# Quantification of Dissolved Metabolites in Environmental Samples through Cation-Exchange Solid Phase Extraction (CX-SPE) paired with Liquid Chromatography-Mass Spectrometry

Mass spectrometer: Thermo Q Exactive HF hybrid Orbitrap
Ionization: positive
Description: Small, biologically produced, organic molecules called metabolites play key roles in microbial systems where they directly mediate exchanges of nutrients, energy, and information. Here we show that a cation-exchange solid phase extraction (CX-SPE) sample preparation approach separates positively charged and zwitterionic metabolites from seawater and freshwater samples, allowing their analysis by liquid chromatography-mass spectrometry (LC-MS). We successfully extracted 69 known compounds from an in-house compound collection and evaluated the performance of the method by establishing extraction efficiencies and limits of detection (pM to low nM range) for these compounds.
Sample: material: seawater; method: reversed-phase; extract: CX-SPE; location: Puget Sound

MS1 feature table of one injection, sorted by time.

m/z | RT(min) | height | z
343.014 | 7.71 | 7.4e4 | -
222.821 | 7.72 | 3.3e5 | -
341.065 | 7.72 | 3.1e5 | -
355.613 | 7.72 | 2.6e5 | -
122.060 | 7.72 | 2.4e5 | -
491.110 | 7.72 | 2.2e5 | -
142.000 | 7.72 | 1.9e5 | -
198.046 | 7.72 | 1.8e5 | -
159.027 | 7.72 | 1.8e5 | -
371.086 | 7.72 | 1.7e5 | -
449.140 | 7.72 | 1.6e5 | 2
356.092 | 7.72 | 1.3e5 | -
717.178 | 7.72 | 1.2e5 | -
213.797 | 7.72 | 1.1e5 | -
284.074 | 7.72 | 1.1e5 | -
357.079 | 7.72 | 1.1e5 | -
392.636 | 7.72 | 1.0e5 | -
217.082 | 7.72 | 8.8e4 | -
340.067 | 7.72 | 8.7e4 | -
152.042 | 7.72 | 8.6e4 | -
186.019 | 7.72 | 7.7e4 | -
506.612 | 7.72 | 6.8e4 | -
101.071 | 7.72 | 6.7e4 | -
295.105 | 7.72 | 4.8e5 | -
286.073 | 7.72 | 4.6e5 | -
544.119 | 7.72 | 4.2e5 | 1
372.064 | 7.72 | 3.3e5 | -
200.045 | 7.72 | 2.8e5 | 2
195.050 | 7.72 | 2.2e5 | -
246.059 | 7.72 | 2.1e5 | -
102.092 | 7.72 | 2.0e5 | -
555.685 | 7.72 | 1.8e5 | -
180.544 | 7.72 | 1.7e5 | -
214.320 | 7.72 | 1.7e5 | -
382.043 | 7.72 | 1.5e5 | -
216.561 | 7.72 | 1.4e5 | -
195.138 | 7.72 | 9.5e4 | -
205.123 | 7.72 | 9.5e4 | -
228.102 | 7.72 | 8.3e4 | -
124.041 | 7.72 | 8.1e4 | -
466.056 | 7.72 | 7.2e4 | -
233.063 | 7.73 | 4.4e5 | 2
254.575 | 7.73 | 3.3e5 | -
197.048 | 7.73 | 3.0e5 | -
323.091 | 7.73 | 2.1e5 | -
450.083 | 7.73 | 2.1e5 | -
440.154 | 7.73 | 1.8e5 | -
255.011 | 7.73 | 1.7e5 | -
224.012 | 7.73 | 1.4e5 | -
170.027 | 7.73 | 1.4e5 | -
286.095 | 7.73 | 1.3e5 | -
198.092 | 7.73 | 9.4e4 | -
200.038 | 7.73 | 9.0e4 | -
444.199 | 7.73 | 8.2e4 | -
168.050 | 7.73 | 3.3e5 | -
180.575 | 7.73 | 2.9e5 | 2
329.040 | 7.73 | 2.4e5 | -
348.275 | 7.73 | 2.4e5 | -
404.583 | 7.73 | 2.1e5 | -
371.070 | 7.73 | 1.6e5 | -
554.099 | 7.73 | 1.5e5 | -
168.547 | 7.73 | 1.4e5 | -
203.107 | 7.73 | 1.3e5 | -
267.104 | 7.73 | 1.3e5 | -
399.569 | 7.73 | 9.6e4 | -
91.029 | 7.73 | 7.8e4 | -
188.561 | 7.74 | 3.9e5 | -
181.072 | 7.74 | 3.9e5 | 2
321.050 | 7.74 | 2.0e5 | -
323.047 | 7.74 | 1.2e5 | -
386.999 | 7.74 | 9.1e4 | -
175.075 | 7.74 | 8.0e4 | -
196.550 | 7.74 | 4.7e5 | 2
200.586 | 7.74 | 2.0e5 | -
147.035 | 7.74 | 1.4e5 | -
254.118 | 7.74 | 1.3e5 | -
159.560 | 7.74 | 1.2e5 | -
295.227 | 7.74 | 9.5e4 | -
210.059 | 7.74 | 8.2e4 | -
254.580 | 7.74 | 6.9e4 | -
178.123 | 7.74 | 6.8e4 | -
221.117 | 7.74 | 6.7e4 | -
283.006 | 7.75 | 1.7e5 | -
219.101 | 7.75 | 1.7e5 | -
324.033 | 7.75 | 1.6e5 | -
231.102 | 7.75 | 7.8e4 | -
388.996 | 7.75 | 6.7e4 | -
227.070 | 7.75 | 2.0e5 | -
214.906 | 7.75 | 1.7e5 | -
228.062 | 7.75 | 1.6e5 | -
253.041 | 7.75 | 1.3e5 | -
241.050 | 7.75 | 9.8e4 | -
99.532 | 7.75 | 8.8e4 | -
185.173 | 7.75 | 7.4e4 | -
208.079 | 7.76 | 1.9e5 | -
350.175 | 7.76 | 1.1e5 | -
185.154 | 7.76 | 6.7e4 | -
124.041 | 7.77 | 1.1e5 | -
167.143 | 7.77 | 8.6e4 | -
113.036 | 7.77 | 8.2e4 | -
